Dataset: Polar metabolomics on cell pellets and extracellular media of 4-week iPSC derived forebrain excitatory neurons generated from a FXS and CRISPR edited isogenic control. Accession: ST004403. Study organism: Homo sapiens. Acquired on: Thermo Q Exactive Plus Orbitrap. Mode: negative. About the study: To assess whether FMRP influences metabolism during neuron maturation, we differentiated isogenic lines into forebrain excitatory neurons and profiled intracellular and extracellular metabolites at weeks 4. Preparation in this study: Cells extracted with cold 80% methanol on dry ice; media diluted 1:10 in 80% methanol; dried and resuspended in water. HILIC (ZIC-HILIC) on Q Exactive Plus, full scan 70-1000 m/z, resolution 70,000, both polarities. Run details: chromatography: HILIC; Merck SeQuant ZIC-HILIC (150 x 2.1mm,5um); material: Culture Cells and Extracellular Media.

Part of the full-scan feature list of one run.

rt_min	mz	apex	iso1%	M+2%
5.81	162.066	1.3e6	-	-
5.81	175.062	1.2e6	-	-
5.81	144.056	1.0e6	-	-
5.81	149.046	9.9e5	-	-
5.81	90.008	9.8e5	-	-
5.81	198.078	9.6e5	-	-
5.81	121.040	9.1e5	-	-
5.81	177.077	8.8e5	-	-
5.84	463.164	8.4e5	23	3
5.93	136.051	1.0e6	-	-
5.96	130.040	1.2e6	-	-
5.96	137.035	8.9e5	-	-
5.98	94.979	4.9e6	-	-
6.25	166.054	1.1e6	-	-
6.32	136.051	8.8e5	-	-
6.37	172.957	2.6e6	-	-
6.37	154.946	7.5e5	-	-
6.44	116.071	9.5e7	6	-
6.44	94.979	6.4e6	-	-
6.44	154.946	8.0e5	-	-
6.46	132.056	2.8e6	-	-
6.46	89.023	1.1e6	-	-
6.53	136.051	1.3e6	-	-
6.56	132.056	4.0e6	-	-
6.56	83.024	3.4e6	3	-
6.56	118.040	1.6e6	-	-
6.60	94.979	7.4e6	-	-
6.60	306.120	8.2e5	20	9
6.63	76.969	1.1e6	-	-
6.63	237.124	7.6e5	19	-
6.65	114.055	1.1e8	6	-
6.65	293.176	8.4e5	19	-
6.67	106.040	1.9e7	-	-
6.67	82.028	1.7e6	-	-
6.67	138.066	8.1e5	-	-
6.70	180.066	1.3e7	10	-
6.70	107.035	8.3e6	-	-
6.70	177.077	7.7e5	-	-
6.70	383.123	7.6e5	21	2
6.70	419.156	9.4e5	19	2
6.77	106.040	1.9e7	-	-
6.77	109.040	5.4e6	-	-
6.77	145.051	4.5e6	7	5
6.77	132.056	4.5e6	-	-
6.77	83.024	4.0e6	-	-
6.77	91.029	3.0e6	5	-
6.77	131.035	2.5e6	7	24
6.77	148.051	2.1e6	-	-
6.77	157.051	1.9e6	9	-
6.77	130.040	1.8e6	8	9
6.77	171.067	1.8e6	-	-
6.77	122.035	1.8e6	-	-
6.77	134.035	1.8e6	7	-
6.77	105.045	1.7e6	9	-
6.77	136.051	1.7e6	8	-
6.77	163.062	1.5e6	-	-
6.77	133.051	1.5e6	-	-
6.77	159.067	1.4e6	-	-
6.77	175.062	1.3e6	-	-
6.77	89.023	1.3e6	-	-
6.77	147.067	1.1e6	11	11
6.77	90.008	1.1e6	-	-
6.77	107.024	1.1e6	-	-
6.77	189.078	9.0e5	9	-
6.77	108.019	9.0e5	-	-
6.77	172.062	8.0e5	-	-
6.77	187.062	7.8e5	-	-
6.79	216.090	9.1e5	-	-
6.82	130.086	1.2e7	-	-
6.84	216.099	1.1e8	9	1
6.84	433.206	3.5e6	17	3
6.84	198.088	1.9e6	-	-
6.84	154.098	1.6e6	10	-
6.86	217.096	1.1e6	-	-
6.86	172.108	8.1e5	-	-
6.87	455.188	3.1e6	19	3
6.89	116.071	1.0e7	-	-
7.01	238.081	1.0e6	8	-
7.05	135.029	2.6e6	5	-
7.08	94.979	5.4e6	-	-
7.10	172.957	1.8e6	-	-
7.20	80.916	8.5e5	-	-
7.20	78.918	7.5e5	-	-
7.27	160.841	1.0e7	-	-
7.27	162.838	1.0e7	4	33
7.27	197.807	8.6e6	-	-
7.27	195.810	6.4e6	-	-
7.27	199.804	4.1e6	-	-
7.27	201.802	8.0e5	-	-
7.29	208.934	4.5e6	-	-
7.32	210.931	1.8e6	-	-
7.34	286.912	1.6e6	-	-
7.34	330.919	1.5e6	23	38
7.34	276.932	7.9e5	-	-
7.35	378.152	4.3e6	17	3
7.37	292.104	4.8e6	12	-
7.37	94.924	2.5e6	-	-
7.37	312.909	1.6e6	23	41
7.37	220.101	1.2e6	-	-
7.37	258.921	1.1e6	-	-
